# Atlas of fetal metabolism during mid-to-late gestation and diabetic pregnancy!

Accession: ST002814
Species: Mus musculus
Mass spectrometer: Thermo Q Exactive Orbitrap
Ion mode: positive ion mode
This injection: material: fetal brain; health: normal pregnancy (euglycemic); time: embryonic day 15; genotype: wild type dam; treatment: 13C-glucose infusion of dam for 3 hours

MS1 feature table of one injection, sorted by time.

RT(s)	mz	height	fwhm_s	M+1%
1352	284.9871	4.2e3	34	-
1355	291.0676	1.6e4	152	-
1355	125.0378	1.0e4	191	-
1355	200.9316	6.8e3	150	-
1355	143.0482	6.5e3	178	-
1355	183.0975	6.4e3	171	-
1355	116.0019	6.1e3	181	-
1355	142.0515	5.2e3	157	-
1355	99.0555	4.2e3	38	-
1359	120.9722	4.3e4	163	12
1359	137.9836	4.3e4	163	-
1359	122.0062	4.2e4	163	12
1359	97.9916	3.8e4	191	-
1359	162.9287	3.4e4	163	-
1359	203.9553	2.9e4	163	-
1359	136.9495	2.0e4	156	-
1359	96.9576	1.4e4	163	-
1359	197.0086	1.2e4	153	-
1359	239.9634	1.1e4	150	-
1359	260.9113	6.9e3	115	-
1359	223.9855	5.8e3	146	-
1359	161.9984	4.2e3	17	-
1359	304.9540	4.0e3	35	-
1359	217.0814	3.7e3	59	-
1362	212.1784	5.3e4	17	-
1362	186.9436	4.5e4	166	-
1362	202.9212	4.3e4	160	-
1362	274.0561	2.0e4	156	-
1362	275.0901	1.9e4	163	-
1362	290.0337	1.8e4	156	-
1362	226.9358	1.7e4	160	-
1362	234.9173	9.6e3	72	-
1362	356.0047	8.1e3	157	-
1365	128.9534	9.5e4	177	-
1365	212.1029	4.1e4	243	-
1365	256.0582	4.1e4	180	-
1365	257.1520	2.5e4	14	-
1365	102.0552	2.4e4	648	-
1365	212.0329	1.6e4	173	-
1365	126.0525	1.5e4	20	-
1365	212.0498	1.2e4	27	-
1365	202.0681	1.1e4	156	-
1365	166.9746	1.0e4	184	-
1365	296.0505	9.4e3	38	-
1369	212.0120	7.7e4	184	-
1369	214.0985	7.1e4	218	11
1369	212.1269	6.4e4	41	-
1369	212.1050	6.1e4	228	-
1369	351.9362	4.3e4	177	-
1369	378.8993	2.2e4	180	-
1369	212.1081	2.1e4	205	-
1369	212.1143	1.8e4	37	-
1369	212.0703	1.7e4	31	-
1369	394.3515	1.7e4	20	-
1369	313.1891	1.5e4	20	-
1369	212.1111	1.4e4	72	-
1369	212.0779	1.3e4	54	-
1369	482.4036	1.3e4	24	-
1369	408.3670	1.3e4	24	-
1369	107.0704	1.2e4	678	-
1369	399.2493	1.1e4	17	-
1369	344.0336	1.0e4	17	-
1369	388.2102	9.7e3	23	-
1372	432.2367	1.0e5	23	25
1372	212.0839	7.6e4	204	-
1372	415.2101	6.0e4	23	30
1372	327.0070	5.3e4	23	-
1372	295.2370	4.4e4	20	17
1372	304.2472	4.2e4	23	-
1372	332.2783	4.2e4	20	-
1372	212.0644	3.9e4	20	-
1372	223.0959	3.5e4	27	-
1372	318.2992	3.2e4	20	-
1372	315.2518	3.2e4	20	-
1372	288.2524	2.8e4	23	-
1372	381.2959	2.8e4	17	-
1372	258.2055	2.7e4	27	-
1372	375.9361	2.3e4	27	-
1372	86.0604	2.3e4	71	-
1372	212.1385	2.3e4	17	-
1372	222.1484	2.0e4	20	-
1372	216.1953	1.8e4	24	-
1372	306.2992	1.8e4	17	-
1372	249.1846	1.7e4	20	-
1372	286.2733	1.7e4	20	-
1372	376.3410	1.6e4	17	-
1372	452.8799	1.6e4	27	-
1372	350.3253	1.6e4	17	-
1372	173.1281	1.5e4	239	-
1372	373.9439	1.5e4	180	-
1372	348.3097	1.4e4	13	-
1372	335.1564	1.3e4	27	-
1372	364.3408	1.2e4	17	-
1372	380.3358	1.2e4	13	-
1372	294.2054	1.1e4	17	-
1372	452.3931	1.1e4	13	-
1372	346.0308	1.1e4	13	-
1372	453.9015	1.0e4	139	-
1372	311.9439	1.0e4	159	-
1372	336.3095	9.7e3	17	-
1375	290.2680	1.6e5	23	17
1375	149.0230	1.6e5	27	9
1375	447.9130	1.1e5	20	-
1375	449.9103	9.3e4	20	-
1375	430.8866	8.5e4	17	-
1375	278.2106	8.3e4	20	18
1375	212.1751	7.5e4	20	-
1375	432.8838	6.3e4	20	-
1375	445.9162	6.1e4	20	-
1375	330.1688	5.5e4	24	21
1375	205.0855	5.2e4	24	-
1375	428.8898	4.7e4	20	-
1375	272.2576	4.5e4	24	-
1375	224.2003	4.2e4	20	-
1375	190.0494	4.0e4	27	-
1375	214.1796	3.5e4	27	-
1375	258.2419	3.5e4	20	-
1375	451.9074	3.2e4	17	-
1375	186.1849	3.2e4	20	-
1375	231.1157	3.0e4	27	-
1375	423.2477	2.8e4	27	-
1375	330.2163	2.7e4	20	-
1375	244.2263	2.7e4	27	-
1375	434.8807	2.5e4	17	-
1375	267.2057	2.5e4	20	-
1375	211.1689	2.4e4	27	-
1375	353.2650	2.4e4	20	-
1375	256.2262	2.3e4	27	-
1375	198.1850	2.1e4	24	-
1375	212.0534	1.9e4	58	-
1375	284.1958	1.9e4	44	-
1375	310.2001	1.8e4	20	-
1375	370.9808	1.8e4	27	-
1375	316.2834	1.8e4	23	-
1375	353.2058	1.7e4	27	-
1375	219.0983	1.7e4	20	-
1375	318.9378	1.7e4	30	-
1375	313.9821	1.6e4	48	-
1375	545.9971	1.5e4	27	-
1375	262.2370	1.5e4	30	-
1375	91.0540	1.5e4	24	-
1375	268.1898	1.4e4	27	-
1375	166.0860	1.4e4	30	-
1375	255.2312	1.4e4	27	-
1375	242.2105	1.3e4	23	-
1375	161.0957	1.3e4	23	-
1375	174.1485	1.3e4	24	-
1375	201.1845	1.2e4	20	-
1375	257.2215	1.2e4	23	-
1375	240.1954	1.2e4	23	-
1375	336.3248	1.2e4	20	-
1375	230.2104	1.2e4	20	-
1375	287.2208	1.2e4	20	-
1375	184.1330	1.2e4	33	-
1375	163.0749	1.2e4	31	-
1375	246.1956	1.2e4	13	-
1375	285.2160	1.1e4	17	-
1375	234.1848	1.1e4	20	-
1375	122.0811	1.1e4	250	-
1375	283.2624	1.1e4	17	-
1375	293.2214	1.0e4	17	-
1375	251.1270	1.0e4	13	-
1375	253.1900	1.0e4	17	-
1375	331.2003	1.0e4	20	-
1375	316.1873	9.9e3	13	-
1375	236.1636	9.9e3	17	-
1375	264.1947	9.1e3	14	-
1375	209.1895	9.0e3	13	-
1375	380.2997	8.9e3	17	-
1375	260.2211	8.5e3	13	-
1375	541.0416	8.3e3	30	-
1375	135.1166	7.8e3	24	-
1375	181.1218	7.8e3	28	-
1375	194.0978	7.3e3	23	-
1375	188.1642	7.2e3	17	-
1379	237.1954	2.0e5	27	16
1379	400.2429	1.9e5	27	22
1379	338.3404	1.3e5	23	23
1379	238.1794	1.0e5	24	17
1379	117.0699	9.7e4	27	-
1379	250.1795	9.2e4	24	15
1379	383.2163	8.9e4	27	20
1379	256.2626	8.6e4	20	21
1379	158.1536	7.1e4	24	-
1379	212.0862	7.1e4	40	-
1379	212.0603	6.7e4	20	-
1379	228.2315	6.3e4	20	-
1379	200.2005	4.8e4	20	-
1379	172.1691	4.4e4	23	-
1379	405.1983	4.3e4	27	22
1379	200.1640	4.1e4	27	-
1379	315.1573	4.1e4	27	-
1379	212.1307	3.9e4	17	-
1379	220.1690	3.9e4	20	-
1379	406.2210	2.9e4	27	31
1379	300.2887	2.8e4	20	-
1379	212.0809	2.8e4	204	-
1379	225.1954	2.6e4	24	-
1379	370.2323	2.5e4	27	-
1379	196.0801	2.3e4	37	-
1379	297.1588	2.2e4	27	-
1379	680.4780	2.2e4	17	50
1379	214.2160	2.1e4	14	-
1379	242.2469	2.1e4	17	-
1379	186.1485	2.0e4	41	-
1379	400.8862	1.9e4	37	-
1379	241.0850	1.8e4	20	-
1379	177.1269	1.8e4	27	-
1379	226.1793	1.8e4	24	-
1379	240.1701	1.7e4	27	-
1379	222.1844	1.6e4	17	-
1379	355.3669	1.6e4	17	-
1379	144.1380	1.5e4	27	-
1379	327.0769	1.5e4	14	-
1379	193.1583	1.4e4	27	-
1379	299.2572	1.4e4	27	-
1379	162.1121	1.4e4	30	-
1379	251.1748	1.4e4	17	-
1379	156.1380	1.3e4	30	-
1379	328.2008	1.2e4	20	-
1379	243.1371	1.2e4	37	-
1379	269.1847	1.2e4	17	-
1379	179.1062	1.1e4	27	-
1379	208.1691	1.0e4	14	-
1379	223.1684	1.0e4	23	-
1379	209.0598	1.0e4	14	-
1379	221.0164	8.8e3	31	-
1379	274.1751	8.0e3	27	-
1379	170.1537	8.0e3	14	-
1379	421.1720	7.7e3	20	-
1379	307.2005	7.0e3	17	-
1379	204.1591	6.8e3	94	-
1382	249.1954	1.3e5	20	14
1382	236.0729	6.4e4	27	-
1382	212.0140	5.2e4	52	-
1382	210.1849	5.2e4	23	-
1382	112.0870	5.1e4	63	-
1382	212.0587	4.8e4	41	-
1382	188.9572	4.7e4	24	-
1382	190.9569	4.7e4	20	-
1382	180.1014	2.6e4	27	-
1382	181.1330	2.5e4	23	-
1382	227.2112	2.2e4	30	-
1382	223.1798	2.0e4	17	-
1382	261.1587	2.0e4	24	-
1382	219.0465	1.6e4	17	-
1382	226.1218	1.5e4	17	-
1382	194.1536	1.5e4	34	-
1382	230.1169	1.5e4	27	-
1382	336.1795	1.4e4	27	-
1382	433.3552	1.3e4	20	-
1382	284.2940	1.3e4	20	-
1382	154.1222	1.3e4	27	-
1382	165.1019	1.3e4	27	-
1382	182.1171	1.2e4	37	-
1382	263.2111	1.0e4	14	-
1382	147.0800	9.7e3	34	-
1382	146.1172	9.7e3	51	-
1382	178.1222	9.3e3	31	-
1382	168.1379	9.2e3	168	-
1382	119.0855	9.0e3	33	-
1382	166.1223	8.4e3	27	-
1382	185.1280	8.4e3	24	-
1382	164.1067	7.9e3	17	-
1382	159.1488	7.5e3	218	-
1386	169.1332	6.4e4	31	-
1386	151.0862	3.5e4	23	-
1386	236.2002	2.2e4	17	-
1386	396.9145	2.0e4	69	-
1386	250.9870	1.9e4	17	-
1386	162.0910	1.7e4	20	-
1386	186.9520	9.8e3	146	-
1386	195.1126	9.2e3	25	-
1386	179.1174	8.6e3	35	-
1386	167.1539	7.9e3	14	-
1389	220.1325	1.1e5	20	14
1389	202.1222	9.1e4	17	-
1389	158.0960	3.4e4	21	-
1389	132.0765	2.4e4	96	-
1389	147.0760	1.8e4	110	-
1389	181.1694	1.8e4	17	-
1389	391.9590	1.7e4	175	-
1389	226.1585	1.5e4	17	-
1389	195.1851	1.5e4	14	-
1389	171.1200	6.7e3	39	-
1389	285.2888	6.5e3	17	-
1392	218.2107	6.6e4	21	-
1392	144.0804	1.9e4	21	-
1392	308.0898	1.7e4	67	-
1396	122.0599	5.8e4	28	-
1396	219.1485	7.9e3	68	-
1396	240.0472	5.6e3	61	-
1396	234.0902	5.5e3	28	-
1396	85.0512	4.4e3	79	-
1399	184.1691	1.8e4	38	-
1399	138.0659	1.6e4	49	-
1399	198.0545	8.9e3	18	-
1399	147.0549	5.9e3	22	-
1399	338.8825	3.8e3	18	-
1399	194.0974	3.7e3	36	-
1403	142.0261	6.2e3	83	-
1403	300.9272	4.9e3	180	-
1406	136.1118	7.4e3	35	-
1406	166.9656	3.5e3	47	-
1410	170.9969	4.4e3	76	-
1414	198.0076	5.3e3	112	-
1417	178.9857	4.1e4	136	-
1417	180.9811	1.6e4	136	-
1417	169.0014	1.0e4	129	-
1417	181.9966	9.1e3	136	-
1417	298.3456	6.0e3	47	-
1417	151.0321	5.6e3	18	-
1417	642.6005	4.7e3	43	-
1417	209.0122	4.2e3	76	-
1421	193.0014	7.6e4	136	-
1421	212.1771	3.2e4	29	-
1421	200.9676	1.5e4	147	-
1421	210.0278	1.1e4	133	-
1421	270.3143	7.4e3	47	-
1421	217.0813	5.5e3	244	-
1421	212.1179	5.0e3	25	-
1421	371.0277	4.2e3	76	-
1421	183.0171	3.3e3	69	-
1421	500.8884	3.3e3	25	-
1425	207.0170	1.1e4	126	-
1425	295.9716	6.8e3	219	-
1425	202.9630	5.7e3	144	-
1425	212.0239	5.2e3	144	-
1428	194.9968	3.0e4	140	-
1428	242.2832	2.2e4	54	19
1428	196.0123	1.3e4	122	-
1428	215.1571	4.3e3	29	-
1428	157.1332	3.8e3	50	-
1428	138.0546	3.2e3	61	-
1432	212.0638	8.2e3	36	-
1432	196.9945	4.2e3	90	-
1432	216.9786	4.2e3	90	-
1435	214.2521	1.8e4	65	-
1435	513.9430	3.9e3	76	-
1435	117.0910	3.8e3	65	-
1443	194.0047	5.1e3	94	-
1443	361.1739	3.1e3	29	-
1446	141.0655	3.2e3	18	-
1450	244.2625	4.6e3	47	-
1453	306.2988	3.9e3	76	-
1453	269.2100	3.3e3	25	-
1457	171.1200	6.3e3	72	-
1457	326.2060	3.3e3	22	-
1460	331.1719	4.4e3	112	-
1460	495.9329	3.9e3	105	-
1468	230.1299	4.9e3	36	-
1468	234.0904	3.4e3	62	-
1471	171.1731	9.8e3	69	-
1471	138.0910	3.9e3	133	-
1471	287.2205	3.9e3	72	-
1471	215.1383	3.6e3	97	-
1475	208.1270	3.4e3	43	-
1475	199.0961	3.2e3	69	-
1479	212.0904	4.2e4	18	-
1479	212.1275	2.5e4	40	-
1479	194.1535	1.0e4	51	-
1479	361.2106	3.8e3	94	-
1479	241.2155	3.8e3	69	-
1482	171.0881	6.1e3	36	-
1482	294.1323	4.2e3	115	-
1482	380.3353	3.7e3	83	-
1486	218.1096	4.7e3	119	-
1486	242.1742	4.0e3	158	-
1486	333.1880	3.5e3	115	-
1486	229.1794	3.3e3	36	-
1490	230.2103	3.2e3	29	-
1493	146.1171	4.1e3	126	-
1493	180.1126	4.1e3	69	-
1493	226.1588	3.7e3	54	-
1493	267.1706	3.4e3	54	-
1493	208.1621	3.3e3	58	-
1493	371.3144	3.3e3	22	-
1497	258.2782	5.7e3	123	-
1497	155.0810	3.4e3	54	-
1497	224.1277	3.2e3	40	-
1500	212.0636	1.2e4	33	-
1500	171.0889	5.5e3	36	-
1500	171.1043	5.4e3	137	-
1500	240.1350	4.6e3	79	-
1500	268.1028	3.6e3	57	-
1500	242.1381	3.5e3	51	-
1500	120.0807	3.4e3	29	-
1504	285.1795	4.1e3	155	-
1504	253.1469	3.9e3	68	-
1504	199.1323	3.2e3	28	-
1508	208.1076	3.7e3	61	-
1508	269.2099	3.5e3	36	-
1508	330.2159	3.2e3	33	-
1511	212.0105	2.3e4	36	-
1511	226.1217	4.1e3	25	-
1511	344.0331	3.7e3	40	-
1511	201.1479	3.6e3	43	-
1515	212.1746	3.3e4	25	-
1515	247.2258	4.0e3	147	-
1515	241.1787	3.6e3	101	-
